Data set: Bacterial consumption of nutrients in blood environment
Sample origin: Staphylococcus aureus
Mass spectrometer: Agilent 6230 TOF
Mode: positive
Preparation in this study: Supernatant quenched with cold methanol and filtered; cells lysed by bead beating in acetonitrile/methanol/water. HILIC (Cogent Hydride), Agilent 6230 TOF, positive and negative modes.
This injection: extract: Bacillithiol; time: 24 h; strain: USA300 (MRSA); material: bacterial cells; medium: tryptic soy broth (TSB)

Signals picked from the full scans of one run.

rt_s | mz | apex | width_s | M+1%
534 | 399.121 | 1.2e5 | 29 | 24
534 | 177.131 | 1.1e5 | 7 | -
535 | 79.983 | 1.4e6 | 29 | 3
535 | 138.026 | 5.0e5 | 29 | 6
535 | 121.043 | 4.8e5 | 29 | -
535 | 121.009 | 2.7e5 | 29 | -
535 | 146.111 | 1.4e5 | 15 | -
535 | 277.061 | 1.0e5 | 29 | 11
535 | 106.943 | 6.1e4 | 29 | -
536 | 96.998 | 1.4e6 | 29 | 4
536 | 155.042 | 2.1e5 | 29 | -
537 | 156.037 | 4.0e6 | 13 | 6
538 | 122.917 | 6.6e4 | 15 | -
538 | 346.210 | 6.1e4 | 8 | 19
542 | 224.036 | 6.3e4 | 8 | -
543 | 273.129 | 5.4e6 | 9 | 12
543 | 341.117 | 8.8e4 | 9 | 14
543 | 247.244 | 5.5e4 | 29 | -
545 | 458.195 | 1.1e5 | 10 | 18
546 | 390.208 | 3.1e5 | 11 | 17
547 | 575.272 | 7.2e4 | 8 | 25
548 | 507.286 | 1.0e6 | 11 | 23
552 | 235.171 | 5.4e6 | 15 | 12
552 | 352.252 | 1.6e6 | 11 | 18
552 | 469.330 | 6.3e5 | 8 | 23
552 | 725.466 | 9.3e4 | 8 | 33
552 | 586.408 | 9.1e4 | 8 | 26
553 | 491.313 | 3.7e6 | 12 | 24
555 | 676.375 | 6.7e4 | 13 | 34
556 | 58.066 | 5.8e4 | 22 | -
557 | 118.087 | 1.4e7 | 25 | 6
557 | 374.234 | 9.2e5 | 17 | 17
557 | 559.298 | 1.2e5 | 16 | 23
558 | 219.212 | 6.4e4 | 25 | 13
559 | 442.221 | 1.1e5 | 21 | 20
560 | 325.142 | 1.0e5 | 26 | 15
561 | 257.154 | 8.9e6 | 15 | 12
561 | 191.180 | 1.6e5 | 28 | 12
561 | 208.061 | 8.7e4 | 13 | 9
566 | 97.005 | 2.5e5 | 31 | -
567 | 79.990 | 2.5e5 | 31 | 3
567 | 138.045 | 8.5e4 | 72 | -
570 | 102.127 | 2.7e5 | 146 | -
570 | 283.169 | 2.0e5 | 12 | 15
571 | 144.104 | 9.7e4 | 12 | 11
572 | 241.160 | 1.6e5 | 16 | 16
572 | 80.049 | 7.2e4 | 72 | -
573 | 177.139 | 2.4e5 | 35 | -
573 | 166.087 | 1.0e5 | 13 | 11
575 | 367.245 | 2.5e5 | 70 | -
577 | 371.248 | 1.1e5 | 20 | 22
577 | 400.185 | 9.3e4 | 10 | 19
578 | 182.107 | 5.8e4 | 58 | -
579 | 283.093 | 5.8e4 | 5 | -
581 | 140.070 | 2.8e6 | 52 | 6
581 | 181.099 | 6.3e5 | 54 | -
581 | 198.115 | 4.4e5 | 51 | 9
583 | 101.074 | 7.7e4 | 72 | -
584 | 378.177 | 6.2e4 | 47 | -
585 | 477.212 | 9.4e4 | 24 | 24
588 | 240.115 | 8.4e4 | 138 | -
589 | 499.194 | 1.1e5 | 28 | 22
591 | 134.119 | 9.4e4 | 140 | -
591 | 353.230 | 7.8e4 | 66 | 27
591 | 295.145 | 5.8e4 | 12 | 19
592 | 302.122 | 1.5e5 | 49 | -
592 | 374.187 | 1.3e5 | 17 | 19
592 | 319.137 | 1.1e5 | 49 | -
592 | 521.175 | 6.1e4 | 41 | -
593 | 257.106 | 7.8e4 | 10 | -
593 | 235.127 | 6.2e4 | 14 | -
595 | 130.160 | 3.6e5 | 140 | 11
596 | 368.249 | 6.4e4 | 70 | -
597 | 74.097 | 1.2e6 | 78 | -
599 | 115.123 | 5.5e4 | 76 | -
602 | 75.099 | 6.3e4 | 77 | -
603 | 196.110 | 5.5e4 | 13 | -
605 | 246.092 | 9.5e4 | 70 | 12
606 | 256.174 | 5.4e4 | 67 | -
607 | 381.193 | 1.3e5 | 12 | 19
609 | 183.084 | 5.8e4 | 74 | -
611 | 247.173 | 9.9e4 | 66 | -
611 | 131.118 | 9.4e4 | 59 | -
613 | 732.643 | 3.8e5 | 12 | 52
613 | 263.108 | 7.0e4 | 71 | -
613 | 208.111 | 6.2e4 | 13 | 13
616 | 205.065 | 1.1e5 | 71 | 8
618 | 830.676 | 1.4e5 | 12 | 56
618 | 340.130 | 1.0e5 | 12 | -
619 | 713.599 | 2.0e5 | 11 | 53
621 | 691.618 | 7.1e5 | 10 | 49
621 | 808.694 | 1.5e5 | 11 | 59
623 | 664.582 | 2.5e5 | 9 | 47
623 | 383.154 | 1.8e5 | 110 | 23
623 | 439.198 | 9.7e4 | 10 | -
626 | 623.556 | 1.3e5 | 12 | 48
629 | 152.120 | 1.9e5 | 14 | 10
631 | 147.111 | 7.6e4 | 27 | -
631 | 477.452 | 5.7e4 | 11 | 41
636 | 221.191 | 2.1e5 | 23 | 11
